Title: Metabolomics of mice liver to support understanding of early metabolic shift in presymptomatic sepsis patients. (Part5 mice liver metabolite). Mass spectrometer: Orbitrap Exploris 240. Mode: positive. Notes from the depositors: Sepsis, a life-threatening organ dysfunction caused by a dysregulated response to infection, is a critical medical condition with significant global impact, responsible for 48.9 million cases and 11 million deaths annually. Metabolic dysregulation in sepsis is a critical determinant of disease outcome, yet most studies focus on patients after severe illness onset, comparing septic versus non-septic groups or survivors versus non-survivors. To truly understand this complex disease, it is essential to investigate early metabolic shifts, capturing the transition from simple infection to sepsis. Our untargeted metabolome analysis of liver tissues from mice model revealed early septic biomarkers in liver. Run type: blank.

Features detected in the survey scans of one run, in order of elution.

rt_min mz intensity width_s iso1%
10.79 632.277 5.6e4 15 -
10.80 528.768 5.9e4 21 -
10.81 576.378 3.0e5 5 31
10.81 294.920 2.9e5 3 -
10.81 529.382 1.0e5 5 -
10.81 67.054 6.2e4 5 -
10.81 142.086 5.8e4 7 -
10.82 87.077 2.8e5 43 -
10.82 513.419 2.0e5 19 -
10.82 760.541 1.3e5 4 -
10.82 521.773 1.2e5 24 -
10.82 135.117 6.9e4 16 -
10.82 230.183 6.8e4 8 -
10.83 694.496 1.5e5 49 -
10.83 507.369 1.1e5 3 -
10.83 369.384 1.0e5 12 -
10.83 571.429 6.7e4 7 -
10.84 485.356 1.2e5 5 -
10.84 183.138 7.8e4 15 -
10.84 70.073 7.5e4 50 -
10.85 424.364 3.8e5 7 -
10.85 336.326 3.2e5 12 33
10.85 281.247 1.5e5 28 -
10.85 619.527 6.9e4 7 -
10.85 153.127 6.2e4 13 -
10.86 716.516 1.3e5 9 -
10.86 358.308 1.1e5 11 -
10.86 716.438 7.4e4 14 -
10.86 439.380 5.0e4 6 -
10.87 369.429 1.0e5 56 -
10.87 139.112 8.3e4 68 -
10.87 319.284 8.0e4 19 -
10.87 361.222 6.8e4 7 -
10.87 245.051 6.4e4 9 -
10.87 695.500 6.1e4 16 -
10.87 144.983 6.1e4 11 -
10.89 363.311 9.2e4 5 -
10.89 431.778 7.0e4 6 -
10.89 144.065 6.4e4 14 -
10.89 229.143 5.2e4 6 -
10.90 463.343 1.3e5 5 -
10.90 291.232 9.6e4 4 -
10.90 350.947 8.1e4 5 -
10.90 347.126 5.8e4 4 -
10.91 237.185 7.4e4 14 -
10.91 511.328 7.4e4 10 -
10.91 336.311 6.7e4 6 -
10.91 157.084 6.1e4 5 -
10.92 540.447 3.6e5 5 33
10.92 441.330 1.9e5 5 -
10.92 580.417 9.4e4 4 -
10.92 150.112 8.3e4 7 -
10.92 181.987 8.2e4 13 -
10.92 139.075 7.4e4 25 -
10.92 291.195 6.2e4 5 -
10.92 284.267 6.1e4 9 -
10.92 308.280 5.6e4 4 -
10.93 628.464 2.3e5 5 -
10.93 620.404 2.2e5 6 -
10.93 420.319 8.7e4 7 -
10.93 187.133 7.2e4 12 -
10.93 103.075 6.8e4 11 -
10.94 536.390 1.2e5 8 -
10.94 558.403 1.1e5 10 -
10.94 820.599 9.8e4 3 -
10.94 512.795 9.2e4 51 -
10.94 434.852 8.6e4 27 -
10.94 495.224 8.0e4 50 -
10.94 702.537 7.1e4 5 -
10.94 337.272 6.8e4 12 -
10.94 359.243 6.8e4 5 -
10.95 397.304 8.5e4 5 -
10.95 521.829 7.5e4 10 -
10.95 470.812 7.4e4 5 -
10.96 421.341 1.0e5 5 -
10.96 514.377 9.4e4 11 -
10.96 619.528 6.9e4 33 -
10.96 193.159 5.9e4 5 -
10.96 679.341 5.8e4 6 -
10.96 591.496 5.4e4 7 -
10.96 75.811 5.2e4 5 -
10.97 368.425 3.3e5 61 -
10.97 776.573 1.6e5 5 -
10.97 468.290 1.0e5 4 -
10.97 585.441 9.3e4 5 -
10.98 492.364 1.0e5 5 -
10.98 365.303 9.8e4 30 -
10.98 631.393 7.9e4 6 -
10.98 384.838 5.4e4 8 -
10.99 732.547 2.9e5 5 45
10.99 469.295 8.5e4 28 -
11.01 584.472 1.9e5 5 -
11.01 564.359 7.9e4 12 -
11.01 183.174 6.5e4 11 -
11.02 664.428 1.1e5 3 -
11.02 541.413 8.4e4 4 -
11.02 461.364 7.9e4 17 -
11.02 111.080 7.7e4 22 -
11.02 246.862 7.5e4 26 -
11.02 172.170 5.9e4 7 -
11.03 688.521 4.1e5 5 39
11.03 255.232 3.9e5 7 -
11.03 237.221 1.5e5 7 -
11.03 486.310 9.4e4 3 -
11.03 364.834 8.7e4 217 -
11.03 242.248 8.0e4 5 -
11.03 199.133 7.5e4 11 -
11.03 760.541 6.8e4 3 -
11.03 385.638 6.2e4 11 -
11.03 571.430 5.6e4 3 -
11.04 952.579 2.2e5 6 66
11.04 248.258 9.0e4 3 -
11.04 491.309 6.8e4 5 -
11.04 143.070 6.1e4 9 -
11.05 285.298 7.6e4 117 -
11.05 284.267 7.3e4 8 -
11.05 300.290 7.2e4 12 -
11.05 193.122 6.2e4 18 -
11.05 244.227 6.1e4 7 -
11.05 154.123 5.6e4 15 -
11.06 485.306 3.9e5 6 -
11.06 804.488 9.3e4 7 -
11.06 470.351 8.9e4 10 -
11.06 543.842 8.5e4 41 -
11.06 213.185 7.6e4 28 -
11.06 760.464 6.8e4 13 -
11.06 184.133 5.9e4 6 -
11.07 503.822 3.5e5 4 -
11.07 471.796 1.9e5 5 -
11.07 521.773 1.8e5 9 -
11.07 470.812 1.3e5 9 -
11.07 708.457 1.1e5 3 -
11.07 286.274 9.6e4 9 -
11.07 535.335 8.4e4 12 -
11.07 377.326 6.5e4 5 -
11.07 306.300 5.9e4 8 -
11.08 463.293 1.2e5 6 -
11.08 628.500 9.2e4 3 -
11.08 135.117 7.7e4 5 -
11.08 85.101 7.6e4 16 -
11.08 337.272 6.5e4 9 -
11.09 908.552 3.4e5 5 54
11.09 429.240 1.8e5 11 -
11.09 452.359 1.5e5 6 -
11.09 113.132 8.5e4 10 -
11.10 864.526 4.3e5 6 49
11.10 672.490 1.7e5 5 -
11.10 422.327 1.2e5 11 -
11.10 296.899 7.8e4 43 -
11.10 243.195 7.7e4 43 -
11.10 230.183 6.6e4 4 -
11.10 291.195 6.3e4 7 -
11.12 629.467 9.1e4 4 -
11.12 439.380 7.0e4 10 -
11.13 358.368 2.0e5 5 -
11.13 312.363 1.9e5 9 -
11.13 183.138 7.8e4 5 -
11.13 352.321 7.4e4 7 -
11.13 167.034 7.1e4 9 -
11.13 127.075 6.3e4 7 -
11.13 481.891 5.1e4 4 -
11.14 71.086 2.6e5 18 -
11.14 557.348 8.8e4 7 -
11.14 679.342 7.2e4 7 -
11.14 790.586 6.5e4 4 -
11.15 518.812 7.4e4 23 -
11.16 287.269 7.2e4 5 -
11.17 820.500 4.3e5 6 60
11.17 513.322 1.2e5 53 -
11.17 98.079 8.7e4 38 -
11.17 528.768 7.3e4 16 -
11.17 631.392 7.0e4 12 -
11.17 684.203 5.8e4 8 -
11.18 292.285 3.2e5 5 -
11.18 584.437 2.5e5 6 36
11.18 512.316 1.4e5 4 -
11.18 624.236 9.0e4 95 -
11.18 306.300 8.8e4 18 -
11.18 220.935 8.4e4 9 -
11.18 172.170 6.3e4 11 -
11.18 245.051 5.7e4 6 -
11.19 659.288 2.9e5 5 -
11.19 637.305 2.5e5 6 43
11.19 297.241 2.1e5 5 -
11.19 675.262 1.5e5 4 -
11.19 668.348 9.7e4 3 -
11.19 434.852 9.4e4 39 -
11.19 193.970 6.4e4 5 -
11.19 200.164 5.9e4 5 -
11.20 776.474 4.0e5 6 51
11.20 407.337 1.1e5 4 -
11.20 579.361 7.9e4 11 -
11.20 469.296 7.4e4 20 -
11.20 207.174 6.9e4 7 -
11.20 193.159 6.7e4 6 -
11.20 136.990 6.7e4 9 -
11.20 215.126 6.3e4 19 -
11.20 759.223 5.4e4 16 -
11.21 311.258 7.7e4 8 -
11.21 492.364 6.3e4 10 -
